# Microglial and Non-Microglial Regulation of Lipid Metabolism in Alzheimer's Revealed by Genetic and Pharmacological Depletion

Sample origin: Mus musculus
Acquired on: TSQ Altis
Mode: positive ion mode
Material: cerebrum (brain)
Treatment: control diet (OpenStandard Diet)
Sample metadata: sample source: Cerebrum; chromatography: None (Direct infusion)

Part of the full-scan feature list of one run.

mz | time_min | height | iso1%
262.0 | 0.03 | 4.7e5 | -
263.0 | 0.03 | 4.4e5 | 9
490.3 | 0.03 | 3.1e5 | -
493.3 | 0.03 | 2.3e5 | 44
492.2 | 0.03 | 2.0e5 | -
519.2 | 0.03 | 1.2e5 | -
238.0 | 0.03 | 6.2e4 | -
433.1 | 0.03 | 3.5e4 | -
509.4 | 0.03 | 2.3e4 | -
434.2 | 0.03 | 2.3e4 | -
369.1 | 0.05 | 3.9e5 | -
485.1 | 0.05 | 1.5e5 | -
368.3 | 0.05 | 8.4e4 | -
386.4 | 0.05 | 4.0e4 | -
478.3 | 0.05 | 3.2e4 | -
420.3 | 0.05 | 2.3e4 | -
579.6 | 0.05 | 9.9e3 | -
401.2 | 0.06 | 1.7e5 | -
400.0 | 0.06 | 1.1e5 | -
203.0 | 0.06 | 1.0e5 | -
402.2 | 0.06 | 1.0e5 | -
202.0 | 0.06 | 9.3e4 | -
529.7 | 0.06 | 2.0e4 | -
473.3 | 0.08 | 5.7e4 | -
320.0 | 0.08 | 3.2e4 | -
358.2 | 0.08 | 2.9e4 | -
569.2 | 0.08 | 2.4e4 | -
531.3 | 0.08 | 2.4e4 | -
570.7 | 0.08 | 1.9e4 | -
475.1 | 0.08 | 1.7e4 | -
502.4 | 0.09 | 2.9e4 | -
528.1 | 0.09 | 2.5e4 | -
199.0 | 0.11 | 2.0e5 | -
540.2 | 0.11 | 2.1e4 | -
538.1 | 0.11 | 1.7e4 | -
566.3 | 0.11 | 1.4e4 | -
451.5 | 0.11 | 9.2e3 | -
331.1 | 0.12 | 1.2e5 | -
576.4 | 0.12 | 2.8e4 | -
556.6 | 0.12 | 1.8e4 | -
559.3 | 0.12 | 1.8e4 | -
415.6 | 0.12 | 1.8e4 | -
547.1 | 0.12 | 1.8e4 | -
540.8 | 0.12 | 1.5e4 | -
511.9 | 0.12 | 8.6e3 | -
574.1 | 0.14 | 4.5e4 | -
575.4 | 0.14 | 3.4e4 | -
401.0 | 0.14 | 2.3e4 | -
414.1 | 0.14 | 2.0e4 | -
404.7 | 0.14 | 1.8e4 | -
377.7 | 0.14 | 1.0e4 | -
555.2 | 0.14 | 9.1e3 | -
439.8 | 0.14 | 7.6e3 | -
453.3 | 0.14 | 7.2e3 | -
484.6 | 0.14 | 6.8e3 | -
357.3 | 0.15 | 4.0e4 | -
394.9 | 0.15 | 3.2e4 | -
343.9 | 0.15 | 2.7e4 | -
534.8 | 0.15 | 2.2e4 | -
539.4 | 0.15 | 1.8e4 | -
410.5 | 0.15 | 1.8e4 | -
424.0 | 0.15 | 1.8e4 | -
437.5 | 0.15 | 1.7e4 | -
503.4 | 0.15 | 1.4e4 | -
256.0 | 0.15 | 7.5e3 | -
284.1 | 0.17 | 4.0e4 | -
547.7 | 0.17 | 3.5e4 | -
591.6 | 0.17 | 1.7e4 | -
528.4 | 0.17 | 1.6e4 | -
575.9 | 0.17 | 1.3e4 | -
583.3 | 0.17 | 1.3e4 | -
272.2 | 0.17 | 1.1e4 | -
498.5 | 0.17 | 8.4e3 | -
501.7 | 0.17 | 6.5e3 | -
582.1 | 0.18 | 1.6e4 | -
198.1 | 0.18 | 1.6e4 | -
166.1 | 0.18 | 1.4e4 | -
470.4 | 0.18 | 1.0e4 | -
419.9 | 0.18 | 9.7e3 | -
493.1 | 0.18 | 9.3e3 | -
373.7 | 0.18 | 7.6e3 | -
428.7 | 0.20 | 2.1e4 | -
415.1 | 0.20 | 1.7e4 | -
462.5 | 0.20 | 1.4e4 | -
431.3 | 0.20 | 1.2e4 | -
426.6 | 0.20 | 1.1e4 | -
525.1 | 0.20 | 6.4e3 | -
577.6 | 0.21 | 1.2e4 | -
177.3 | 0.21 | 9.3e3 | -
401.4 | 0.21 | 9.0e3 | -
513.4 | 0.21 | 8.0e3 | -
330.3 | 0.21 | 6.5e3 | -
161.7 | 0.21 | 3.2e3 | -
244.1 | 0.23 | 2.0e4 | -
561.3 | 0.23 | 1.9e4 | -
495.3 | 0.23 | 1.8e4 | -
527.6 | 0.23 | 1.7e4 | -
568.2 | 0.23 | 1.6e4 | -
417.5 | 0.23 | 1.4e4 | -
526.8 | 0.23 | 9.1e3 | -
432.2 | 0.23 | 8.9e3 | -
461.5 | 0.23 | 8.8e3 | -
599.5 | 0.23 | 8.3e3 | -
550.2 | 0.23 | 8.2e3 | -
316.2 | 0.23 | 7.6e3 | -
521.6 | 0.23 | 7.3e3 | -
471.4 | 0.23 | 6.8e3 | -
491.9 | 0.23 | 4.8e3 | -
464.0 | 0.24 | 1.7e4 | -
525.4 | 0.24 | 1.6e4 | -
254.0 | 0.24 | 1.6e4 | -
392.4 | 0.24 | 1.5e4 | -
410.2 | 0.24 | 1.5e4 | -
378.1 | 0.24 | 1.4e4 | -
496.4 | 0.24 | 1.4e4 | -
429.1 | 0.24 | 1.2e4 | -
354.0 | 0.24 | 1.2e4 | -
502.1 | 0.24 | 1.1e4 | -
236.2 | 0.24 | 1.0e4 | -
481.0 | 0.24 | 1.0e4 | -
314.1 | 0.24 | 7.4e3 | -
505.9 | 0.24 | 6.9e3 | -
590.8 | 0.26 | 1.8e4 | -
268.2 | 0.26 | 1.5e4 | -
414.7 | 0.26 | 1.4e4 | -
260.2 | 0.26 | 1.2e4 | -
383.6 | 0.26 | 8.8e3 | -
150.2 | 0.26 | 4.3e3 | -
508.3 | 0.27 | 2.2e4 | -
439.3 | 0.27 | 1.7e4 | -
463.2 | 0.27 | 1.6e4 | -
438.2 | 0.27 | 1.6e4 | -
522.0 | 0.27 | 1.4e4 | -
557.1 | 0.27 | 1.3e4 | -
430.8 | 0.27 | 1.3e4 | -
420.2 | 0.27 | 1.2e4 | -
556.3 | 0.27 | 1.2e4 | -
178.1 | 0.27 | 1.1e4 | -
540.4 | 0.27 | 1.1e4 | -
559.0 | 0.27 | 1.1e4 | -
183.9 | 0.27 | 9.6e3 | -
592.8 | 0.27 | 8.9e3 | -
359.3 | 0.29 | 1.7e4 | -
370.7 | 0.29 | 1.6e4 | -
196.0 | 0.29 | 1.5e4 | -
528.5 | 0.29 | 1.3e4 | -
310.3 | 0.29 | 9.3e3 | -
418.5 | 0.29 | 9.2e3 | -
467.2 | 0.30 | 2.3e4 | 41
362.2 | 0.30 | 2.0e4 | -
562.1 | 0.30 | 1.7e4 | -
465.1 | 0.30 | 1.5e4 | -
476.3 | 0.30 | 1.3e4 | -
511.5 | 0.30 | 1.3e4 | -
487.3 | 0.30 | 1.2e4 | -
483.4 | 0.30 | 1.2e4 | -
495.8 | 0.30 | 1.1e4 | -
554.7 | 0.30 | 1.1e4 | -
430.2 | 0.30 | 9.6e3 | -
390.6 | 0.30 | 9.5e3 | -
470.6 | 0.30 | 9.1e3 | -
417.1 | 0.30 | 8.2e3 | -
491.3 | 0.30 | 8.2e3 | -
443.2 | 0.30 | 7.9e3 | -
565.2 | 0.32 | 2.5e4 | -
386.7 | 0.32 | 2.2e4 | -
318.1 | 0.32 | 1.9e4 | -
403.4 | 0.32 | 1.4e4 | -
543.9 | 0.32 | 1.4e4 | -
515.2 | 0.32 | 1.3e4 | -
598.3 | 0.32 | 1.3e4 | -
445.5 | 0.32 | 1.2e4 | -
453.4 | 0.32 | 1.1e4 | -
459.9 | 0.32 | 1.0e4 | -
462.7 | 0.32 | 7.8e3 | -
573.8 | 0.32 | 6.9e3 | -
230.1 | 0.33 | 3.6e4 | 25
313.3 | 0.33 | 2.0e4 | -
543.0 | 0.33 | 1.7e4 | -
274.2 | 0.33 | 1.6e4 | -
370.1 | 0.33 | 1.4e4 | -
519.8 | 0.33 | 1.4e4 | -
276.1 | 0.33 | 1.2e4 | -
585.9 | 0.33 | 1.1e4 | -
480.5 | 0.33 | 1.1e4 | -
591.9 | 0.33 | 9.9e3 | -
342.1 | 0.33 | 9.3e3 | -
456.2 | 0.33 | 8.7e3 | -
369.6 | 0.33 | 8.6e3 | -
450.6 | 0.33 | 8.0e3 | -
492.3 | 0.33 | 7.5e3 | -
267.1 | 0.35 | 5.2e4 | -
425.2 | 0.35 | 3.3e4 | -
181.2 | 0.35 | 2.4e4 | -
341.1 | 0.35 | 2.2e4 | -
308.0 | 0.35 | 1.9e4 | -
517.3 | 0.35 | 1.9e4 | -
332.2 | 0.35 | 1.8e4 | -
334.1 | 0.35 | 1.8e4 | -
550.0 | 0.35 | 1.7e4 | -
